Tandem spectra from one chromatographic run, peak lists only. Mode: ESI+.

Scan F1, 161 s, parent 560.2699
70.029/13%
86.063/4%
115.057/4%
120.052/19%
129.075/6%
141.076/31%
155.057/5%
169.074/40%
170.077/5%
171.053/6%
183.128/6%
217.114/9%
245.097/100%
246.100/15%
298.143/5%
316.154/7%
392.174/8%
560.270/7%

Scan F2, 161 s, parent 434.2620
70.029/23%
84.047/18%
120.052/16%
129.075/100%
130.023/9%
141.076/22%
147.051/29%
159.067/10%
169.074/25%
188.049/14%
216.116/12%
217.115/13%
240.118/14%
244.113/64%
245.114/14%
247.095/29%
263.124/13%
293.148/10%
302.138/57%
303.141/10%
311.160/18%
428.280/9%

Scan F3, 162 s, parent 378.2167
70.029/26%
84.048/10%
103.024/7%
120.052/100%
121.056/9%
127.059/22%
129.075/22%
130.059/11%
147.087/26%
155.057/68%
156.059/7%
183.127/39%
217.115/13%
226.137/16%
240.154/13%
244.149/96%
245.153/15%
252.118/19%
304.679/15%
337.213/33%
338.215/7%
365.209/15%

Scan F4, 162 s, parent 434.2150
70.029/27%
84.047/16%
110.041/53%
120.052/21%
129.075/68%
141.076/13%
166.038/9%
169.074/14%
176.096/15%
207.130/8%
217.115/12%
226.101/13%
235.103/7%
244.112/14%
251.134/11%
263.124/100%
264.127/21%
289.144/9%
302.137/10%
337.140/9%
355.152/8%
434.215/11%

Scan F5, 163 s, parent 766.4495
129.075/47%
155.057/15%
169.111/25%
197.108/24%
226.100/10%
268.151/20%
286.162/12%
399.253/34%
400.256/9%
422.233/11%
465.242/11%
479.257/12%
493.273/9%
511.284/13%
536.317/11%
564.312/24%
565.316/8%
568.308/20%
635.350/16%
763.447/8%
764.433/64%
766.448/100%

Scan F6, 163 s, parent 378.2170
70.029/23%
84.047/10%
110.041/6%
120.052/100%
121.055/10%
127.059/18%
129.075/24%
130.060/8%
147.087/22%
155.057/64%
156.059/7%
183.128/35%
217.115/8%
226.137/16%
240.154/12%
244.149/87%
245.152/11%
252.118/18%
304.679/15%
337.213/34%
338.215/8%
365.209/15%

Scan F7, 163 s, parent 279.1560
86.063/8%
103.023/19%
120.052/100%
121.056/8%
130.036/4%
156.056/10%
167.052/6%
168.057/11%

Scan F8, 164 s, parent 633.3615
70.029/12%
86.063/13%
129.075/9%
130.023/14%
133.034/6%
136.049/21%
147.051/60%
157.109/8%
169.111/11%
171.054/7%
183.128/100%
184.131/12%
189.066/7%
197.108/10%
211.125/54%
212.127/9%
249.143/21%
260.145/32%
277.140/11%
357.203/87%
358.206/21%
399.252/7%

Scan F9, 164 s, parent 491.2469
70.029/58%
86.063/20%
116.042/43%
120.052/14%
129.074/16%
136.049/78%
166.063/11%
169.111/17%
181.075/11%
183.128/93%
184.131/11%
197.108/13%
201.103/20%
211.125/80%
233.111/100%
234.114/14%
261.108/50%
263.124/98%
264.127/21%
279.120/40%
374.198/16%
376.177/15%

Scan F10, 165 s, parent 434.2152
70.029/25%
84.047/14%
110.042/54%
120.052/19%
129.075/55%
141.076/9%
166.038/13%
169.074/10%
176.096/12%
207.130/11%
217.115/10%
221.121/8%
223.137/8%
226.101/13%
244.112/10%
251.134/18%
263.124/100%
264.127/19%
337.140/10%
351.240/9%
355.151/14%
434.216/11%

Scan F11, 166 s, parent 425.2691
70.029/30%
86.063/13%
98.029/6%
116.042/27%
120.052/4%
126.027/7%
155.057/9%
169.111/96%
170.114/12%
183.128/84%
184.131/11%
197.108/47%
198.111/7%
211.125/100%
212.128/17%
215.120/21%
217.115/5%
244.149/5%
310.200/15%
312.180/9%
337.213/4%
425.269/4%

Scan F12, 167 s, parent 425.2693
70.029/29%
86.063/13%
98.028/7%
116.041/27%
126.027/7%
155.057/8%
169.111/100%
170.114/12%
183.128/76%
184.131/10%
197.108/45%
198.111/6%
211.125/91%
212.128/13%
215.120/14%
217.115/5%
310.200/14%
312.179/8%
425.270/5%

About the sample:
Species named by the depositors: Skin microbe isolates
MS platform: impact HD
Study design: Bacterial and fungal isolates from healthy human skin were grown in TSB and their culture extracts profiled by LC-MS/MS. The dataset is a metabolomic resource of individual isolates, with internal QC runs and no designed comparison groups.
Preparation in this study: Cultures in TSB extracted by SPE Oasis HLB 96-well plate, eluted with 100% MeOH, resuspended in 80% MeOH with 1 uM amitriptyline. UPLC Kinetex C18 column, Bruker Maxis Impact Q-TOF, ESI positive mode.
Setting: human skin isolate
Extract: SPE HLB, 100% MeOH elution
Medium: TSB
Material: culture extract of skin isolate
Project: Human Skin Microbiome Isolates
Tags: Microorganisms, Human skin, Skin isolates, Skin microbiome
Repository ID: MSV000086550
